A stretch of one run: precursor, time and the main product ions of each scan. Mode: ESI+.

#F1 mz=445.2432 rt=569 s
m/z        norm. int.
---------------------
177.0928   5
203.1624   6
243.0387   4
296.2974   3
330.2094   5
341.1878   4
343.2025   3
385.2143   5
389.1725   5
390.3443   4
397.1239   4
399.2413   8
425.8000   5
442.2957   5
443.2090   3
443.2971   27
443.3362   30
445.2420   100

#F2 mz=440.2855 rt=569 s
m/z        norm. int.
---------------------
84.0758    4
98.9834    14
100.9882   24
106.0210   5
116.9935   5
149.1345   6
177.1663   4
203.1292   10
270.0249   4
287.1501   5
319.2011   6
319.2631   5
327.2054   5
352.8880   5
382.3377   4
395.2133   5
423.3189   4
437.2361   7
438.2421   5
438.5014   100
438.6882   6
440.2824   7

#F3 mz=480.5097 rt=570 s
m/z        norm. int.
---------------------
98.9855    7
100.9880   2
116.1103   1
193.1214   2
228.2326   9
241.2969   1
242.2772   2
249.7705   1
256.2626   7
257.2612   2
267.1670   2
311.1387   1
315.0308   2
344.2330   2
406.2866   1
407.2072   1
423.2188   1
435.3529   2
438.3737   1
445.2144   1
475.0927   1
480.5130   100

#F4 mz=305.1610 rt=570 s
m/z        norm. int.
---------------------
107.9634   5
111.0813   5
113.0602   8
123.0776   10
148.0519   6
165.0697   6
203.0927   8
303.1382   7
305.1573   100

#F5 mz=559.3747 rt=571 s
m/z        norm. int.
---------------------
87.0423    9
88.0457    20
99.0455    12
116.9963   11
124.0868   80
125.0840   12
200.1239   17
207.1339   17
248.2007   10
281.2564   9
311.2975   13
324.2931   10
356.2042   20
387.2485   17
457.2732   15
515.3358   11
527.4496   11
556.3777   14
557.2957   10
557.3611   16
557.4072   22
559.3793   100

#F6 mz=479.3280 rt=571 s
m/z        norm. int.
---------------------
98.9854    100
99.1199    8
101.0667   8
116.9911   7
183.8695   8
217.1417   7
228.2333   10
256.2585   6
267.1683   11
268.1756   12
275.0718   7
283.1792   7
284.2831   14
312.3234   7
351.1569   6
351.7458   7
435.3536   11
436.3566   7
436.3844   9
445.7066   8
459.0450   7
476.3129   7

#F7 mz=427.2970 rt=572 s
m/z        norm. int.
---------------------
83.0781    6
112.0391   8
165.0918   15
177.0876   6
190.8998   10
208.9134   6
242.2971   10
245.1916   9
258.8831   9
270.3177   6
277.1601   10
308.1512   8
325.7809   7
361.2056   8
385.2808   5
392.3929   6
399.1787   8
408.3778   6
425.4814   16
427.3017   100

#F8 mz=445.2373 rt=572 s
m/z        norm. int.
---------------------
135.1158   5
167.0578   5
192.9170   5
212.0340   5
225.0488   8
235.1556   7
274.9341   4
285.0016   4
327.2143   5
347.0313   5
353.2332   3
354.2495   4
400.2387   5
400.9973   5
437.9319   9
443.3269   44
445.2401   100

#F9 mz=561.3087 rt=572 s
m/z        norm. int.
---------------------
121.0140   7
124.0865   63
125.0904   15
149.1019   8
175.0978   8
183.0522   6
189.1314   6
273.1051   7
280.2692   6
282.2795   42
299.3073   8
310.2723   7
310.3076   29
311.3196   6
355.2291   6
365.2260   7
507.3355   6
515.3161   17
528.9781   7
536.3599   7
559.3826   100
559.5117   44

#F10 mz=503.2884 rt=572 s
m/z        norm. int.
---------------------
187.0590   10
303.1897   8
324.2749   6
325.2212   6
359.1853   7
399.2376   16
444.3537   8
457.2355   5
461.2986   6
485.4705   5
500.3528   14
501.3350   27
501.5496   7
503.2857   100

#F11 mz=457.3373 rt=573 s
m/z        norm. int.
---------------------
144.0980   6
229.9867   6
288.1501   6
288.9349   6
391.3156   5
415.2181   8
453.4034   6
455.3173   9
457.3403   100

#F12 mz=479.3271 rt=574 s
m/z        norm. int.
---------------------
90.9778    5
98.9847    100
116.9961   7
211.0139   7
228.2333   16
256.2280   6
256.2643   19
267.1761   19
272.9768   5
283.1696   5
307.1148   5
311.3055   7
358.2373   8
359.3064   7
431.3389   5
432.3738   5
435.3593   14
436.3831   6
445.7502   6
476.2595   7
476.2916   8
479.3234   63

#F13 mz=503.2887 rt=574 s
m/z        norm. int.
---------------------
95.0853    74
100.9843   52
131.0742   57
161.1299   79
188.1020   57
190.1337   40
260.2126   64
266.0434   100
324.2568   45
336.9764   62
369.2347   64
400.1873   43
415.2516   55
449.2962   86
457.2849   93
458.2761   57
459.2895   69
461.0001   55
470.3298   43
501.2992   48
501.3347   48
501.3882   74

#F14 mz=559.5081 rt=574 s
m/z        norm. int.
---------------------
87.0450    75
88.0506    25
101.0535   25
124.0850   100
125.0813   47
170.8005   22
185.1515   49
190.9041   49
200.1224   25
203.1795   39
222.9668   45
225.0590   32
310.2995   22
323.0430   24
336.9846   23
477.2139   24
487.4256   27
547.3391   29
556.3676   52
556.9731   26
557.4556   59
559.5155   97

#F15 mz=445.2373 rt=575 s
m/z        norm. int.
---------------------
223.0969   6
267.2002   5
341.2097   6
359.0197   5
379.2099   6
381.3270   11
399.2327   13
401.1480   8
401.2338   5
439.9942   5
443.1341   7
443.2973   25
443.3326   48
445.2375   100

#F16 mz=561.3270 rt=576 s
m/z        norm. int.
---------------------
124.0853   36
125.0881   10
133.0856   5
191.9958   5
194.1675   6
203.1717   6
209.1109   8
282.2802   38
309.3365   8
310.3117   21
311.3087   7
327.3239   7
408.2065   8
457.2791   11
474.2708   5
493.0122   6
513.2919   6
515.3243   22
521.0167   6
559.3788   100
559.5218   33
561.3209   99

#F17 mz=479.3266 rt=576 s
m/z        norm. int.
---------------------
80.9494    4
98.9837    100
116.9974   14
203.1312   4
228.2289   5
240.9525   6
267.1651   8
289.2471   4
299.3031   4
311.1470   7
315.6992   7
318.9357   4
348.1582   6
363.1732   4
370.0143   5
435.3690   16
460.1849   5
461.3962   4
465.3816   11
476.2668   4
476.3933   4
479.3227   94

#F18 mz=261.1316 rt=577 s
m/z        norm. int.
---------------------
131.0464   4
138.1025   3
261.1302   100

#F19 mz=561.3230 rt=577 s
m/z        norm. int.
---------------------
124.0849   22
125.0916   5
149.1327   6
173.1121   5
203.1819   6
282.2798   37
299.3148   15
309.3237   14
310.2314   5
310.3110   34
326.9447   10
327.3451   9
353.1313   5
457.2786   13
500.0022   4
513.3365   4
516.3149   11
544.8304   6
559.0659   11
559.3806   100
559.5207   38
561.3239   80

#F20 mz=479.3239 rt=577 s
m/z        norm. int.
---------------------
96.0886    4
98.9841    100
100.9862   4
116.9940   4
124.9348   10
228.2307   9
256.2552   4
259.7712   4
267.1800   5
268.1724   5
311.1303   7
312.9884   5
368.3945   4
430.8960   4
435.2941   7
435.3570   4
436.3577   10
436.9865   5
439.2502   6
441.0677   5
441.2580   4
479.3229   54

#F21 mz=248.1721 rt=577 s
m/z        norm. int.
---------------------
80.9468    5
108.0603   4
124.0862   100
125.0691   6
148.0855   23
150.0742   6
165.1136   8
166.1173   10

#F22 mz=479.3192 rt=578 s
m/z        norm. int.
---------------------
87.0428    12
98.9839    85
100.0728   9
101.0512   10
124.9411   9
140.9042   7
198.1515   5
228.2360   13
241.2738   7
256.2610   7
257.2704   6
266.7891   6
267.9040   5
284.3011   5
297.2866   9
361.1618   5
434.2050   5
435.3585   14
436.3786   6
451.2124   5
476.3153   5
479.3213   100

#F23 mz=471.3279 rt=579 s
m/z        norm. int.
---------------------
98.9841    9
99.0792    10
117.0034   6
133.0768   7
173.0972   9
187.0063   9
202.0850   5
251.0327   5
302.8265   5
316.3178   7
347.3033   5
429.3057   4
466.0730   5
469.2104   11
471.3309   100

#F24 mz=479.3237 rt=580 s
m/z        norm. int.
---------------------
87.0421    5
98.9847    71
99.9879    5
109.1021   3
116.9917   7
122.1041   4
124.9409   5
149.0942   4
203.1127   4
241.1993   4
267.1714   25
284.3041   4
311.1349   9
312.1415   3
330.1739   7
339.2522   4
421.1812   4
425.3328   8
435.3652   8
454.3788   3
477.2348   3
479.3236   100

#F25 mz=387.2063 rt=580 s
m/z        norm. int.
---------------------
80.9481    17
103.0717   19
108.9883   11
110.1058   12
135.1199   15
211.0943   13
252.9950   12
283.1552   17
338.3480   12
339.3178   24
341.1952   30
364.0536   17
371.2246   11
385.1941   26
385.2614   100
385.2896   49

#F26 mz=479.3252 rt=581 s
m/z        norm. int.
---------------------
88.0456    6
98.9846    88
116.9947   13
124.9330   11
150.1029   9
267.1671   21
283.1842   5
284.2918   7
310.9891   6
379.3358   6
396.9904   4
413.1419   5
414.9518   6
419.2363   6
435.3615   9
436.3596   20
465.3746   11
477.2802   7
479.3215   100

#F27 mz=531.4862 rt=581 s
m/z        norm. int.
---------------------
190.7957   12
190.8731   5
196.0176   13
196.0886   6
219.1649   7
226.9836   7
233.0144   8
363.0624   5
419.2285   5
444.7967   8
463.2911   12
486.2203   6
486.3339   5
529.2020   13
529.2988   12
529.3830   8
531.4920   100

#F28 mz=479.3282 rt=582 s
m/z        norm. int.
---------------------
98.9853    100
124.9382   38
131.0714   9
140.0128   12
140.0665   8
175.1105   9
224.0776   7
233.1450   7
244.9791   7
245.0762   9
249.8519   10
256.2642   14
268.1771   7
307.1254   8
311.1333   15
347.4071   8
373.1312   8
435.3399   11
435.3735   26
476.2996   9
476.3326   12
477.2722   8

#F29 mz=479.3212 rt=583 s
m/z        norm. int.
---------------------
85.1017    7
98.9836    100
116.9915   9
124.9375   7
254.9797   4
267.1769   9
268.1792   7
268.8460   4
310.3294   9
311.0953   5
311.1314   14
435.3429   5
436.3599   7
476.2834   5
477.2673   4
479.3253   99

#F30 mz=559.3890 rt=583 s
m/z        norm. int.
---------------------
87.0440    14
124.0873   48
143.9092   4
161.1033   6
177.1170   6
191.1859   5
223.0901   5
236.1615   5
240.9889   4
256.2844   6
261.1266   6
319.2137   5
354.9669   5
395.1343   4
412.2720   4
479.3186   4
490.2859   6
515.3105   5
556.3891   4
556.4505   4
557.3638   13
559.3814   100

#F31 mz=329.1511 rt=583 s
m/z        norm. int.
---------------------
77.0056    39
90.9737    39
121.1023   47
283.1502   87
284.8145   37
327.2156   79
327.3833   100

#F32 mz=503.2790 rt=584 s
m/z        norm. int.
---------------------
111.0424   4
131.0817   6
268.9962   4
345.2356   4
400.2379   5
457.2769   17
501.3375   11
501.4007   6
503.2832   100

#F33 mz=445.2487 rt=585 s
m/z        norm. int.
---------------------
161.0813   13
162.9084   11
277.1455   12
329.1620   9
343.1340   16
399.2452   44
426.2425   10
427.2805   11
441.4408   11
443.1487   12
443.3299   100

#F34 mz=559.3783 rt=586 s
m/z        norm. int.
---------------------
87.0451    4
98.9828    4
124.0896   30
126.0665   5
128.1059   5
135.1056   6
185.0899   4
204.1254   5
235.1622   7
280.2868   5
371.2467   9
372.1158   4
514.3746   4
515.3244   11
516.3207   4
529.3233   5
538.5298   6
539.3202   4
556.5533   5
557.2637   6
557.4410   8
559.3824   100

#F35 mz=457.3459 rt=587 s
m/z        norm. int.
---------------------
102.9538   6
231.0996   6
278.2143   6
287.1504   5
394.2327   5
410.3517   7
418.9933   4
454.4897   6
455.2022   6
457.3434   100

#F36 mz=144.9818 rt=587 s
m/z        norm. int.
---------------------
121.9658   100
131.9612   15
144.9814   16

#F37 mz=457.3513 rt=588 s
m/z        norm. int.
---------------------
80.9454    35
118.1272   100
187.0363   44
240.9692   56
289.1529   50
290.1584   88
326.8927   98
377.1594   58
400.0432   58
418.9922   52
437.3134   46
454.2014   44
454.3383   46
455.1893   54
455.3773   48

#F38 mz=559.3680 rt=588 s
m/z        norm. int.
---------------------
81.0329    31
87.0455    100
124.0854   84
235.0586   24
247.2076   27
256.2543   29
297.2070   22
299.0531   26
310.3049   24
457.2792   45
472.9552   23
481.4806   42
485.3854   24
512.3754   33
515.2798   33
516.3165   86
517.9743   24
531.1342   36
556.3524   26
556.4096   23
557.2841   23
557.3698   35

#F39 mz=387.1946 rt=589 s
m/z        norm. int.
---------------------
80.9467    7
82.9399    5
133.0845   8
216.9242   4
252.2076   5
299.1392   6
308.9007   4
339.3572   4
341.1911   10
342.9012   8
369.2134   6
385.2596   33
387.2003   100

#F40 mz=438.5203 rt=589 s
m/z        norm. int.
---------------------
86.1058    3
98.9847    100
100.9918   4
116.9979   2
202.0507   2
261.1735   2
267.1643   2
268.1715   4
270.9755   3

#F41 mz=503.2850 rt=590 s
m/z        norm. int.
---------------------
80.9467    3
147.1183   7
167.1427   2
197.0789   4
198.9777   3
284.8155   3
335.2095   3
335.8432   4
344.1758   3
354.2304   4
385.2697   4
419.2165   5
445.2280   3
447.2681   4
447.3209   5
457.2704   11
458.3498   3
463.3721   4
501.2768   3
501.3127   10
501.3745   11
503.2824   100

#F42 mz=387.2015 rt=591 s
m/z        norm. int.
---------------------
80.9475    6
168.0713   6
190.8971   4
241.1039   4
295.1785   4
304.9808   3
323.1859   5
324.3530   6
339.3492   5
341.1984   9
342.1996   5
343.0840   4
368.3922   4
385.2123   7
385.2549   35
387.1996   100

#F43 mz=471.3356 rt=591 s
m/z        norm. int.
---------------------
98.9840    80
163.1293   73
214.1179   100
219.1084   50
267.1631   60
304.1955   53
308.8224   40
354.0558   57
372.1667   62
425.3282   55
468.5446   40

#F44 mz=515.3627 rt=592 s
m/z        norm. int.
---------------------
132.9732   39
242.2445   30
258.1274   41
286.1878   57
302.8316   33
354.8254   65
359.2314   41
415.2024   41
456.2827   44
457.3430   41
468.3486   69
470.3552   35
472.3392   52
474.0006   56
475.2891   35
497.3370   31
512.3771   52
512.5050   100
513.2797   31
513.3431   80
513.4332   72

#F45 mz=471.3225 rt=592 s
m/z        norm. int.
---------------------
110.1018   5
138.0675   7
262.0680   5
302.0365   4
304.9913   6
333.0403   4
336.1666   6
425.2153   3
426.2968   4
427.9702   4
467.0309   4
467.3303   5
469.1479   4
469.2947   5
471.3254   100

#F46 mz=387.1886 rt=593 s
m/z        norm. int.
---------------------
111.0852   16
130.0480   16
216.9239   18
243.1229   11
243.1772   15
296.3298   11
318.9974   9
329.1505   16
341.1856   12
347.2074   11
385.1620   11
385.2576   100

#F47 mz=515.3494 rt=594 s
m/z        norm. int.
---------------------
116.0720   5
116.9801   10
229.0207   10
274.2642   7
284.2632   5
317.2947   8
328.2140   7
345.2413   5
351.2561   6
473.4615   6
476.4028   6
479.3186   8
512.2548   5
512.3748   10
512.4929   7
513.3219   10
513.3657   6
513.5074   7
515.3543   100

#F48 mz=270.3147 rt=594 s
m/z        norm. int.
---------------------
134.9983   7
189.1219   10
240.9452   12
254.2516   8
270.3114   100

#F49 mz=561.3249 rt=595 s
m/z        norm. int.
---------------------
117.0872   5
124.0853   11
126.0759   6
196.9908   5
199.1065   4
208.8988   5
282.2787   6
310.3197   6
318.0681   5
338.1143   7
412.2720   4
443.2356   4
473.2808   4
485.3049   3
491.0372   4
515.3243   23
521.2633   6
530.8438   8
559.2167   7
559.3824   96
559.5148   29
561.3258   100

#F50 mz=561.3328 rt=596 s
m/z        norm. int.
---------------------
124.0868   10
147.0435   3
161.1001   3
223.9808   4
238.9455   3
268.1860   3
282.2787   10
299.3016   3
308.9672   4
310.3101   6
411.2683   4
429.8919   4
457.2867   6
515.3122   7
516.3194   5
526.4399   3
545.2153   3
558.0473   3
558.4859   3
559.3829   66
559.5138   26
561.3249   100

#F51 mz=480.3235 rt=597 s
m/z        norm. int.
---------------------
98.9855    100
124.9350   42
184.9729   14
267.1747   20
268.8533   11
286.9774   18
311.1340   45
450.4141   13
463.8906   12
477.0321   11
477.2424   17
477.3094   22
478.4783   19
480.3262   84

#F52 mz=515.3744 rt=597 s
m/z        norm. int.
---------------------
217.0740   50
220.1034   36
260.9103   38
283.2598   64
284.2609   68
287.0760   46
287.8114   40
305.0585   42
360.9706   52
377.1870   56
449.1999   34
459.0188   38
468.7313   66
469.0526   42
476.9998   40
483.0012   42
512.0046   42
512.5074   48
513.3292   58
513.3757   100
513.4414   64
513.4996   46

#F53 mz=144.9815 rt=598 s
m/z        norm. int.
---------------------
121.9659   100
131.9613   10
144.9828   51

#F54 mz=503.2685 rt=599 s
m/z        norm. int.
---------------------
277.1199   55
353.2245   48
367.2416   41
437.1901   64
457.2794   100
458.2843   39
500.3773   55
501.3490   68

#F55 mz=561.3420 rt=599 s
m/z        norm. int.
---------------------
87.0449    6
125.0797   8
157.0683   7
203.1216   6
214.9747   5
226.1296   4
256.1262   4
281.3023   6
282.2846   8
309.3214   5
311.3141   6
315.0892   7
336.3966   8
341.1906   4
470.3266   5
473.2930   5
492.0819   4
516.3188   8
536.3604   5
558.4178   7
559.3794   100
559.5257   34

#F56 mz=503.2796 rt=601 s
m/z        norm. int.
---------------------
165.0160   6
190.9032   5
201.1140   8
242.2884   5
281.2928   5
320.8575   5
329.3217   5
337.2205   6
359.1937   5
400.0236   5
411.2644   5
457.2753   14
458.2791   4
459.3509   4
483.0854   6
486.3427   4
500.3737   4
501.2730   8
501.3406   28
503.2834   100

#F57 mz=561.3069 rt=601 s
m/z        norm. int.
---------------------
124.0889   21
145.0900   4
174.0978   5
271.1544   4
282.2856   10
283.2825   7
309.3249   4
415.2290   5
443.1514   4
445.2977   4
446.0349   4
457.2657   7
499.0497   4
513.3566   5
515.3179   6
520.0567   5
540.2482   5
558.4482   4
558.9902   4
559.2665   4
559.3845   100
559.5157   37

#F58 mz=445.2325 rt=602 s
m/z        norm. int.
---------------------
81.0605    19
90.9745    15
198.1143   12
226.0485   13
276.9458   19
357.1757   11
399.2374   100
400.2392   36
402.9762   15
416.3048   17
442.1958   13
443.3000   100
443.3319   87

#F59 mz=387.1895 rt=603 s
m/z        norm. int.
---------------------
88.0235    15
216.9212   9
218.9885   12
219.0396   10
270.9539   17
272.1243   10
283.9902   10
293.1455   27
338.3433   18
341.1902   21
341.3605   9
342.2025   11
384.2463   9
385.2560   100

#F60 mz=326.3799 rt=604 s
m/z        norm. int.
---------------------
85.0301    5
90.9771    30
158.9622   29
187.2197   6
214.8993   6
216.1294   9
256.9653   10
258.1161   9
270.1339   7
282.3141   6
284.9684   7
284.9990   8
289.0647   7
310.3101   6
326.3787   100

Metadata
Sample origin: Homo sapiens
Mass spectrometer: maXis impact HD
Method: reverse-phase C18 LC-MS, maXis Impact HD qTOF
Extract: 90% ethanol-water
Material: stool (fecal swab)
Dataset: American Gut Phase 1 - Metabolomics
Accession: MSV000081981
